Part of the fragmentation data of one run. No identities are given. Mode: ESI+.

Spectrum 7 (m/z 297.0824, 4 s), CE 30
#ProductMz|relative abundance
284.0308|0.30
283.0305|1.00
282.0506|0.14
281.0501|0.45
267.9992|0.04
266.9990|0.18
266.0200|0.02
265.0184|0.07
251.0042|0.02
227.0219|0.02
226.0436|0.03
225.0429|0.15
207.0304|0.02
133.1047|0.01
92.0570|0.01
91.0581|0.23
73.0473|0.10

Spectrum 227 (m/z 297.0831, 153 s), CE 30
#ProductMz|relative abundance
256.2628|1.00
232.9255|0.56
122.8593|0.35
101.9683|0.51
82.9968|0.35
76.9442|0.38
65.0881|0.38
63.0646|0.33
55.0444|0.40

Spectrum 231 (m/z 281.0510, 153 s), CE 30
#ProductMz|relative abundance
240.0959|0.10
239.0953|0.49
235.8828|0.20
218.0318|0.11
196.0027|0.13
179.0006|0.42
177.9924|0.10
164.9204|0.16
160.9899|0.24
153.9564|0.62
151.0286|0.22
150.0270|0.83
149.0237|1.00
136.9531|0.26
135.9454|0.62
118.9428|0.24
107.9509|0.10
57.0706|0.12

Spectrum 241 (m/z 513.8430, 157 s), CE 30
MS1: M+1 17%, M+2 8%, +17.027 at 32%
#ProductMz|relative abundance
481.2536|1.00
262.3307|0.98
182.7764|0.94
64.0373|0.92

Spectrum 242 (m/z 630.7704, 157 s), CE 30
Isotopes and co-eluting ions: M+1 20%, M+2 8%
#ProductMz|relative abundance
579.2356|1.00
444.9135|0.89
347.8299|0.85
229.1198|0.79
209.0337|0.85
150.0010|0.67

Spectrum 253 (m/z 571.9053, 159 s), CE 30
#ProductMz|relative abundance
518.7628|0.57
191.8775|0.43
170.8901|0.44
91.5945|1.00
56.3143|0.37

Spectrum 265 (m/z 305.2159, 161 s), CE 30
#ProductMz|relative abundance
200.1731|0.02
199.1696|0.05
112.1207|0.21
111.1174|1.00
71.0500|0.03
70.0740|0.04
69.0707|0.33
55.0550|0.02

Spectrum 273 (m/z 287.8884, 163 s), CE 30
#ProductMz|relative abundance
199.1694|0.02
112.1208|0.14
111.1174|1.00
89.0605|0.01
83.0864|0.02
71.0499|0.03
70.0740|0.04
69.0707|0.58
55.0551|0.03

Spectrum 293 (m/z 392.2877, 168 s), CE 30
#ProductMz|relative abundance
376.2594|1.00
302.1864|0.02
293.1862|0.01
150.0269|0.01
149.0236|0.05
57.0708|0.01

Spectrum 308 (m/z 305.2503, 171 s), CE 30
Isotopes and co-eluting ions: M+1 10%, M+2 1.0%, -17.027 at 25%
#ProductMz|relative abundance
200.1729|0.02
199.1696|0.06
112.1207|0.21
111.1174|1.00
83.0863|0.01
71.0499|0.02
70.0740|0.04
69.0706|0.31
55.0550|0.01

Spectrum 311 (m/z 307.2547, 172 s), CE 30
#ProductMz|relative abundance
284.8846|0.04
266.9739|0.02
266.9385|0.03
266.8740|0.04
260.8837|0.02
244.8889|0.03
226.8778|0.03
224.9284|0.05
201.1760|0.06
200.1730|0.04
113.1240|0.27
112.1207|0.75
111.1174|1.00
71.0772|0.04
71.0498|0.03
70.0740|0.19
69.0707|0.39
55.0550|0.02

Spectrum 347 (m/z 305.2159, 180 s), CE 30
#ProductMz|relative abundance
200.1728|0.02
199.1695|0.06
112.1207|0.20
111.1174|1.00
71.0498|0.02
70.0740|0.04
69.0707|0.31
55.0550|0.02

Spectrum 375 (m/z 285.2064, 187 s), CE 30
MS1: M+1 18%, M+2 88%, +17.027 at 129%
#ProductMz|relative abundance
246.0051|0.18
237.1642|0.56
203.9596|0.29
137.1715|0.13
131.9745|0.33
131.0867|0.11
128.9505|0.13
127.1116|0.19
116.9667|0.22
113.9642|0.70
111.1177|0.38
109.1019|1.00
71.0501|0.16
69.0707|0.26
67.0550|0.18
65.9007|0.12
57.0708|0.13

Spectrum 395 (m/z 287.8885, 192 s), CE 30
#ProductMz|relative abundance
199.1696|0.02
112.1207|0.13
111.1174|1.00
83.0864|0.02
71.0499|0.03
70.0741|0.04
69.0707|0.54
55.0551|0.03

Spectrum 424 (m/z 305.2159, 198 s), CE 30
#ProductMz|relative abundance
200.1733|0.02
199.1696|0.06
112.1207|0.17
111.1174|1.00
71.0499|0.03
70.0740|0.03
69.0707|0.32
55.0550|0.01

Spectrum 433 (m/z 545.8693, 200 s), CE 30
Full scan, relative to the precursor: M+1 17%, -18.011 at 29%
#ProductMz|relative abundance
501.3105|0.52
426.7975|1.00
408.7866|0.56
336.8028|0.56
318.7917|0.69
246.0917|0.49
64.0350|0.43
57.0424|0.32

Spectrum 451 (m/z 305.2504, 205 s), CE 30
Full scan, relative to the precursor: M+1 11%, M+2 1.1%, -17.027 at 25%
#ProductMz|relative abundance
200.1729|0.02
199.1696|0.06
112.1207|0.21
111.1174|1.00
83.0864|0.01
71.0499|0.02
70.0741|0.04
69.0707|0.32
55.0550|0.01

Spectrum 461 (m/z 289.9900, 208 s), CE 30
#ProductMz|relative abundance
275.9429|0.07
266.9744|0.36
253.8804|0.20
244.9380|0.18
238.9433|0.06
226.9279|0.43
226.8956|0.07
224.9276|1.00
208.9328|0.21
130.9916|0.05
113.1239|0.21
112.1208|0.55
111.1174|0.84
97.1019|0.06
83.0863|0.09
71.0774|0.07
70.0742|0.24
69.0707|0.54

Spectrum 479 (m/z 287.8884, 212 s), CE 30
#ProductMz|relative abundance
199.1696|0.03
112.1207|0.12
111.1174|1.00
83.0864|0.02
71.0499|0.03
70.0740|0.04
69.0707|0.55
55.0551|0.03

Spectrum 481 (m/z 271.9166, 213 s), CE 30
#ProductMz|relative abundance
243.2239|0.14
226.9658|0.39
208.9551|1.00
189.0014|0.19
119.0860|0.16
94.9569|0.14

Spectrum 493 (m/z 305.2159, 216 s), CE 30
#ProductMz|relative abundance
200.1729|0.02
199.1697|0.07
112.1208|0.18
111.1174|1.00
89.0603|0.01
83.0864|0.01
71.0500|0.02
70.0740|0.03
69.0707|0.30
55.0550|0.02

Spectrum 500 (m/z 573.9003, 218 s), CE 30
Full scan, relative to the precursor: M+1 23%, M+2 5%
#ProductMz|relative abundance
472.2455|1.00
285.9741|0.91
269.9924|0.76
159.1081|0.69
132.8352|0.84
69.9681|0.74
60.0337|0.59
59.0700|0.76

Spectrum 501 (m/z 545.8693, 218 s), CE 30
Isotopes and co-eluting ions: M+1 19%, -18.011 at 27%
#ProductMz|relative abundance
437.1617|0.69
311.3985|0.63
255.5622|0.80
245.4962|0.77
185.5870|0.71
176.7237|0.66
142.2941|0.65
138.6831|0.56
114.0756|0.67
97.2715|0.75
91.5911|1.00
80.2555|0.59
79.8236|0.56
62.9328|0.51
54.4907|0.58

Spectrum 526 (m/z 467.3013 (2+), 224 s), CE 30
#ProductMz|relative abundance
621.3362|0.06
587.6790|0.08
392.6438|0.07
283.0065|0.07
177.1125|0.31
165.9174|0.06
155.1004|0.09
144.7390|0.06
134.0890|0.07
133.0863|0.68
124.0809|0.07
102.0680|0.11
101.8919|0.06
91.5955|0.12
91.5900|0.12
89.0605|1.00
87.0449|0.08
80.0551|0.08

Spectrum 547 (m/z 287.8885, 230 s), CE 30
#ProductMz|relative abundance
199.1697|0.02
112.1207|0.13
111.1174|1.00
83.0864|0.02
71.0499|0.03
70.0740|0.04
69.0707|0.54
55.0551|0.03

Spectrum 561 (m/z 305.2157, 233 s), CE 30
#ProductMz|relative abundance
200.1730|0.02
199.1697|0.07
112.1207|0.18
111.1174|1.00
71.0499|0.02
70.0740|0.03
69.0707|0.29
55.0550|0.01

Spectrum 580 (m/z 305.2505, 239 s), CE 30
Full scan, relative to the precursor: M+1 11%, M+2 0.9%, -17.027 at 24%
#ProductMz|relative abundance
200.1729|0.02
199.1696|0.06
112.1207|0.22
111.1173|1.00
83.0863|0.01
71.0499|0.02
70.0740|0.04
69.0706|0.32
55.0550|0.01

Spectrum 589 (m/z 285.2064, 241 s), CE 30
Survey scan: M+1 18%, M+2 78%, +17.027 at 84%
#ProductMz|relative abundance
237.1638|0.46
203.9585|0.40
159.0136|0.32
154.1290|0.18
131.9744|0.27
116.9669|0.18
113.9640|0.73
111.1175|0.41
109.1020|1.00
69.0706|0.35
69.0565|0.18

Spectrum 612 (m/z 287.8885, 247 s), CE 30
#ProductMz|relative abundance
199.1698|0.02
112.1207|0.13
111.1174|1.00
83.0862|0.02
71.0500|0.03
70.0740|0.04
69.0707|0.53
55.0551|0.03

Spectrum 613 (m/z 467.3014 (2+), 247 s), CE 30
#ProductMz|relative abundance
811.0318|0.07
249.8840|0.06
224.1611|0.07
221.1380|0.09
177.1122|0.31
155.0988|0.07
134.0889|0.07
133.0862|0.84
124.0805|0.12
102.8939|0.07
102.0683|0.10
91.5927|0.26
90.0638|0.06
89.0605|1.00
87.0447|0.13
80.0547|0.06
73.0799|0.06
73.0290|0.07

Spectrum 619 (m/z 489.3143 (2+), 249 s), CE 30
#ProductMz|relative abundance
367.6264|0.09
232.1561|0.09
177.1124|0.25
146.1470|0.10
133.0863|0.83
103.0176|0.07
102.0679|0.19
91.5926|0.36
89.0604|1.00
87.0445|0.11
81.7995|0.09

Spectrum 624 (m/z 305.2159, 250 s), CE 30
#ProductMz|relative abundance
200.1728|0.02
199.1696|0.06
112.1207|0.18
111.1174|1.00
71.0499|0.02
70.0741|0.03
69.0707|0.31
55.0550|0.01

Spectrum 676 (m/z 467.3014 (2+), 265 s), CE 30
#ProductMz|relative abundance
177.1119|0.38
155.0987|0.12
149.1182|0.11
137.3785|0.08
133.0862|0.83
130.1373|0.07
107.0711|0.09
102.0684|0.16
91.5923|0.20
89.0605|1.00
87.0448|0.11
80.0551|0.14
78.4020|0.07
75.6207|0.06
73.0291|0.12
70.6579|0.06
70.4181|0.06

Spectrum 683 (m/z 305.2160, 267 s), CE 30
#ProductMz|relative abundance
200.1732|0.02
199.1697|0.07
112.1207|0.19
111.1174|1.00
83.0864|0.01
71.0500|0.03
70.0741|0.04
69.0707|0.31
55.0550|0.02

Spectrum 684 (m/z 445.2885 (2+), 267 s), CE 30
#ProductMz|relative abundance
746.9134|0.09
734.0933|0.09
687.1473|0.10
655.7443|0.10
477.8414|0.09
338.8727|0.09
336.8022|0.16
335.8046|0.10
177.1123|0.27
155.0990|0.13
133.0864|0.95
102.0682|0.24
91.5943|0.23
89.0606|1.00
87.0446|0.10
80.0552|0.19
73.0289|0.13
69.0706|0.13

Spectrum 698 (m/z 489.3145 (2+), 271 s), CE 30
#ProductMz|relative abundance
903.0762|0.10
890.5345|0.12
877.9595|0.10
775.0398|0.10
533.9817|0.09
426.4761|0.09
324.8360|0.09
177.1131|0.36
133.0866|0.86
128.7225|0.09
112.5034|0.09
102.0683|0.20
91.5924|0.40
90.0637|0.08
89.0607|1.00
87.0449|0.18
80.5581|0.09
80.0554|0.20

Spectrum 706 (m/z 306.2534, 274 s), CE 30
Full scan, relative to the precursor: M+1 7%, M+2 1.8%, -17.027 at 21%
#ProductMz|relative abundance
201.1759|0.02
200.1732|0.08
199.1694|0.03
113.1240|0.09
112.1208|0.86
111.1174|1.00
89.0606|0.01
83.0867|0.01
72.0533|0.01
71.0773|0.01
71.0500|0.02
70.0740|0.17
69.0707|0.38
55.0550|0.02

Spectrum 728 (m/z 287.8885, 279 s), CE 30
#ProductMz|relative abundance
199.1698|0.02
112.1207|0.13
111.1174|1.00
83.0865|0.02
71.0500|0.03
70.0741|0.03
69.0707|0.55
55.0551|0.03

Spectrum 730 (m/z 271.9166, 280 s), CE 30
#ProductMz|relative abundance
233.9607|0.16
226.9661|0.27
209.9127|0.13
208.9557|1.00
192.9123|0.14
189.0008|0.22
119.0850|0.12
84.9604|0.14

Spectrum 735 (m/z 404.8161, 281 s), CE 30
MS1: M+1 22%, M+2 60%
#ProductMz|relative abundance
336.8031|1.00
331.1306|0.79
193.8383|0.31
154.1127|0.33
94.9990|0.29
89.9349|0.29

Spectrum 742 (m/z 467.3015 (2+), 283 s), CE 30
#ProductMz|relative abundance
742.5884|0.07
725.7741|0.06
429.9098|0.07
221.1384|0.11
177.1129|0.34
175.0961|0.06
165.2086|0.06
155.0988|0.05
146.0942|0.06
133.0863|0.77
102.0680|0.12
91.5955|0.13
91.5895|0.10
90.0638|0.06
89.0606|1.00
87.0447|0.16
80.0554|0.07
73.0290|0.09

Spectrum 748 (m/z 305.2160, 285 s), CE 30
#ProductMz|relative abundance
200.1728|0.02
199.1696|0.06
112.1207|0.19
111.1174|1.00
71.0499|0.02
70.0740|0.03
69.0707|0.31
55.0550|0.02

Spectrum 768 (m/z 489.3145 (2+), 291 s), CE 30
#ProductMz|relative abundance
944.5493|0.09
448.9653|0.08
437.3673|0.10
400.9859|0.08
384.0432|0.08
317.6335|0.10
221.1393|0.09
213.3363|0.08
206.6836|0.08
177.1128|0.35
163.6030|0.07
133.0862|0.81
97.7393|0.08
91.5918|0.21
89.0605|1.00
87.0449|0.11
80.0557|0.09
73.0291|0.12

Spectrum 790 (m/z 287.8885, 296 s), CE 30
#ProductMz|relative abundance
199.1692|0.02
112.1207|0.11
111.1174|1.00
83.0862|0.02
71.0499|0.02
70.0740|0.04
69.0707|0.53
55.0551|0.02

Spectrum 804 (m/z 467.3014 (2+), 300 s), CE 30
#ProductMz|relative abundance
519.7058|0.06
313.4458|0.06
221.1387|0.07
200.2826|0.05
177.1124|0.27
174.9636|0.05
161.2819|0.06
155.0990|0.08
149.1174|0.07
133.0862|0.86
102.0680|0.07
91.5912|0.11
89.0605|1.00
87.0448|0.09
80.0552|0.09
73.0291|0.12
73.0017|0.05
65.1799|0.05

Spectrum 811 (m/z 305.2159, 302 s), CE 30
#ProductMz|relative abundance
200.1730|0.02
199.1695|0.06
112.1207|0.18
111.1174|1.00
89.0604|0.01
83.0862|0.01
71.0499|0.03
70.0741|0.03
69.0707|0.30
55.0549|0.01

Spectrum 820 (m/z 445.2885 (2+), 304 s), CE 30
#ProductMz|relative abundance
530.5797|0.09
381.7997|0.10
363.7885|0.17
359.0285|0.12
336.8019|0.13
326.6894|0.09
318.7918|0.10
280.4153|0.08
203.1287|0.10
177.1118|0.18
133.0865|0.69
124.0812|0.20
114.1748|0.08
111.1177|0.09
102.0682|0.12
91.5924|0.33
89.0606|1.00
87.0451|0.13

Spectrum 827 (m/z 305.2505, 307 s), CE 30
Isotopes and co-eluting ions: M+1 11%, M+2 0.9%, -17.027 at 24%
#ProductMz|relative abundance
200.1729|0.02
199.1696|0.06
112.1207|0.22
111.1174|1.00
71.0499|0.02
70.0740|0.04
69.0707|0.31
55.0550|0.01

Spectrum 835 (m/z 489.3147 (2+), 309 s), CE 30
#ProductMz|relative abundance
726.0837|0.10
693.6690|0.08
629.7361|0.09
568.3064|0.09
544.5861|0.09
498.9436|0.09
440.2389|0.10
188.5006|0.08
187.4060|0.07
177.5958|0.08
177.1129|0.30
171.1618|0.08
152.6972|0.07
133.0864|0.83
102.0682|0.09
91.5926|0.24
89.0606|1.00
87.0448|0.14

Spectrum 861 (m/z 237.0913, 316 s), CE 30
#ProductMz|relative abundance
179.1429|0.11
174.0215|0.19
167.0502|0.10
156.0110|0.18
152.9978|0.76
149.0238|0.24
148.9899|0.23
146.9740|0.11
134.9868|0.21
130.9794|0.25
129.9951|0.08
125.0030|1.00
113.9644|0.09
111.9850|0.24
106.9927|0.44
97.0082|0.32
88.9689|0.10
72.9377|0.09

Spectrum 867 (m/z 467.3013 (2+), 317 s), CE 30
#ProductMz|relative abundance
442.8598|0.07
383.6077|0.08
356.6029|0.07
243.6497|0.06
177.1128|0.29
168.1059|0.07
155.0998|0.15
134.0888|0.09
133.0865|0.72
113.4337|0.07
91.5912|0.17
89.0606|1.00
87.0447|0.11
73.0290|0.06

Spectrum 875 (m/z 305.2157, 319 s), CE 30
#ProductMz|relative abundance
200.1728|0.03
199.1696|0.07
112.1208|0.20
111.1174|1.00
89.0602|0.01
83.0863|0.01
71.0499|0.02
70.0741|0.03
69.0708|0.30
55.0550|0.02

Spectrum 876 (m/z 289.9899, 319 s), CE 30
#ProductMz|relative abundance
266.9748|0.35
253.8807|0.21
244.9385|0.08
226.9272|0.40
226.7408|0.08
224.9274|1.00
208.9324|0.18
113.1240|0.25
112.1210|0.41
111.1173|0.64
70.0740|0.19
69.0708|0.43

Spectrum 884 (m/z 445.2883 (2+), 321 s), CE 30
#ProductMz|relative abundance
527.9836|0.08
270.2953|0.09
203.1282|0.10
186.1443|0.08
177.1128|0.23
146.0938|0.11
142.5530|0.09
133.0863|0.78
111.1175|0.11
109.1753|0.07
102.0684|0.18
91.5951|0.21
91.0583|0.06
89.0607|1.00
80.0551|0.18
62.1139|0.06

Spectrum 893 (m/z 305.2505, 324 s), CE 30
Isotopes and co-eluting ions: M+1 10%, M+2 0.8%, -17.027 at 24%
#ProductMz|relative abundance
200.1729|0.03
199.1696|0.06
112.1207|0.22
111.1174|1.00
71.0499|0.02
70.0740|0.04
69.0707|0.30
55.0550|0.01

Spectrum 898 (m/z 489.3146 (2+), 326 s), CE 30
#ProductMz|relative abundance
676.9294|0.09
654.2538|0.08
587.1882|0.09
512.9503|0.09
366.1810|0.09
297.1859|0.08
221.1396|0.09
177.1124|0.21
155.0986|0.12
133.0863|0.68
124.0806|0.15
115.8109|0.08
102.0682|0.11
91.5956|0.12
91.5898|0.17
89.0606|1.00
87.0446|0.11
80.0553|0.13

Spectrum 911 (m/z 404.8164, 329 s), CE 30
#ProductMz|relative abundance
336.8025|1.00
224.3747|0.33
223.0635|0.41
194.6598|0.37
163.3639|0.39
139.2291|0.39
139.0665|0.35
91.5940|0.69
85.4006|0.33
59.4917|0.29

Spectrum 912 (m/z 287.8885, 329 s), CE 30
#ProductMz|relative abundance
199.1697|0.02
112.1207|0.12
111.1174|1.00
89.0606|0.01
83.0863|0.02
71.0500|0.02
70.0740|0.04
69.0707|0.52
55.0551|0.03

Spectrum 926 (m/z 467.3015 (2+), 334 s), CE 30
#ProductMz|relative abundance
684.6997|0.07
464.6937|0.06
356.9434|0.06
221.1390|0.08
187.6344|0.06
177.1120|0.42
155.1002|0.07
133.0862|0.89
131.0706|0.08
124.0814|0.08
107.0708|0.09
102.0680|0.10
91.5952|0.08
91.5903|0.15
89.0606|1.00
87.0446|0.11
80.0553|0.11
73.0289|0.09

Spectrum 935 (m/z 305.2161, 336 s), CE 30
#ProductMz|relative abundance
200.1733|0.02
199.1696|0.06
112.1207|0.19
111.1174|1.00
83.0864|0.01
71.0499|0.03
70.0741|0.04
69.0707|0.30
55.0550|0.01

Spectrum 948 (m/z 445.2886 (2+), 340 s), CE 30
#ProductMz|relative abundance
548.0716|0.08
412.7535|0.09
359.0300|0.10
290.3065|0.07
177.1130|0.33
176.7535|0.08
156.9713|0.07
155.0995|0.13
133.0862|0.78
107.0703|0.08
102.0684|0.13
91.5956|0.17
91.5901|0.14
90.0640|0.07
89.0606|1.00
87.0448|0.10
80.0555|0.07
73.0292|0.08

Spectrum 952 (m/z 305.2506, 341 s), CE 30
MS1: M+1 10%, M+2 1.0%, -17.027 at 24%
#ProductMz|relative abundance
200.1728|0.02
199.1696|0.06
112.1207|0.22
111.1174|1.00
89.0605|0.01
83.0864|0.01
71.0499|0.02
70.0740|0.04
69.0706|0.30
55.0550|0.01

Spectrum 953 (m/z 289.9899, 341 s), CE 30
#ProductMz|relative abundance
266.9752|0.25
266.9347|0.07
253.8820|0.16
226.9272|0.25
224.9276|1.00
208.9333|0.16
206.9173|0.07
113.1243|0.17
112.1206|0.45
111.1175|0.71
101.8674|0.05
97.1022|0.06
70.0741|0.23
69.0707|0.34
57.0709|0.06

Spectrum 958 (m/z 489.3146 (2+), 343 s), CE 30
#ProductMz|relative abundance
614.2912|0.08
389.1772|0.08
230.2754|0.08
223.6092|0.09
210.5651|0.07
177.1125|0.34
175.9187|0.09
133.0861|0.77
124.0808|0.17
106.2648|0.08
102.0683|0.15
94.4094|0.07
91.5953|0.16
91.5895|0.12
89.0605|1.00
87.0446|0.13
83.7376|0.07
75.2259|0.07

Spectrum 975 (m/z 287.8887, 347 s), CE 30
#ProductMz|relative abundance
199.1693|0.02
112.1207|0.12
111.1174|1.00
89.0606|0.01
83.0863|0.02
71.0499|0.03
70.0740|0.04
69.0707|0.53
55.0552|0.03

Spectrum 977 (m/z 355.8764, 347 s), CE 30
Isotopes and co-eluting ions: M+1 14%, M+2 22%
#ProductMz|relative abundance
249.1858|1.00
180.1611|0.47
176.1196|0.53
161.0967|0.92
104.0690|0.44

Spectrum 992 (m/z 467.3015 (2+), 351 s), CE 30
#ProductMz|relative abundance
597.8345|0.07
221.1390|0.08
177.1130|0.39
156.1018|0.08
155.0995|0.13
133.0862|1.00
131.0707|0.08
124.0810|0.10
102.0684|0.20
101.4176|0.06
91.5914|0.12
89.0605|0.99
87.0446|0.15
80.0550|0.13
73.0293|0.14
67.7336|0.06
65.2943|0.06

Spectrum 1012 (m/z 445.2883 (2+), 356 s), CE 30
#ProductMz|relative abundance
749.5192|0.09
667.2623|0.10
511.9749|0.09
359.0257|0.09
220.1151|0.08
203.4671|0.07
177.1126|0.43
134.0893|0.08
133.0865|0.70
118.6044|0.07
102.0686|0.09
91.5921|0.21
89.0606|1.00
87.0448|0.10
80.0554|0.10
75.2073|0.06
73.0290|0.11
69.0707|0.10

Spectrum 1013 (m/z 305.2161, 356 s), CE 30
#ProductMz|relative abundance
200.1730|0.02
199.1696|0.06
112.1207|0.18
111.1174|1.00
83.0864|0.01
71.0499|0.02
70.0741|0.03
69.0707|0.30
55.0550|0.02

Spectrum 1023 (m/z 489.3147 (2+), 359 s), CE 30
#ProductMz|relative abundance
746.4909|0.08
221.1367|0.07
197.3882|0.08
177.1123|0.33
161.3482|0.06
143.6344|0.06
136.9474|0.07
133.0866|0.64
124.0809|0.10
122.2816|0.07
111.5266|0.08
107.8889|0.08
102.0679|0.21
91.5910|0.30
89.0604|1.00
87.0445|0.19
75.7385|0.07
73.0292|0.08

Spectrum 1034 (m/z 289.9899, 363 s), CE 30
#ProductMz|relative abundance
266.9743|0.29
253.8810|0.21
226.9277|0.29
224.9276|1.00
208.9331|0.25
206.9162|0.08
113.1243|0.12
112.1208|0.43
111.1174|0.59
70.0737|0.19
69.0708|0.32

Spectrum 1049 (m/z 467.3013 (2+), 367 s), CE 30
#ProductMz|relative abundance
819.3966|0.06
519.6143|0.07
450.8219|0.06
323.3586|0.06
280.5892|0.05
267.9465|0.06
177.1116|0.25
157.5267|0.06
155.0987|0.06
137.0119|0.05
133.0863|0.60
107.5365|0.05
102.0681|0.10
91.5944|0.17
90.0634|0.06
89.0605|1.00
87.0447|0.11
73.0292|0.08

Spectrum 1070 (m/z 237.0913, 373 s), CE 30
#ProductMz|relative abundance
179.1435|0.19
174.0218|0.23
167.0506|0.11
156.0102|0.18
152.9980|0.77
149.0239|0.20
148.9899|0.23
146.9747|0.13
134.9871|0.29
130.9793|0.28
125.0030|1.00
113.9644|0.13
111.9849|0.35
106.9926|0.43
97.0081|0.34
90.9483|0.11
88.9692|0.11
70.9586|0.10

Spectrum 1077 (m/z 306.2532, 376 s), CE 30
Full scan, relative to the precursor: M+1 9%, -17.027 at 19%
#ProductMz|relative abundance
201.1751|0.02
200.1730|0.08
199.1694|0.03
113.1240|0.08
112.1207|0.81
111.1174|1.00
89.0605|0.01
83.0863|0.01
71.0500|0.02
70.0740|0.18
69.0707|0.36
55.0550|0.02

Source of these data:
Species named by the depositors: Reticulitermes speratus
MS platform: Q Exactive
Sample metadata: organism: Reticulitermes speratus; isolate: KF_MT548; tissue: King food
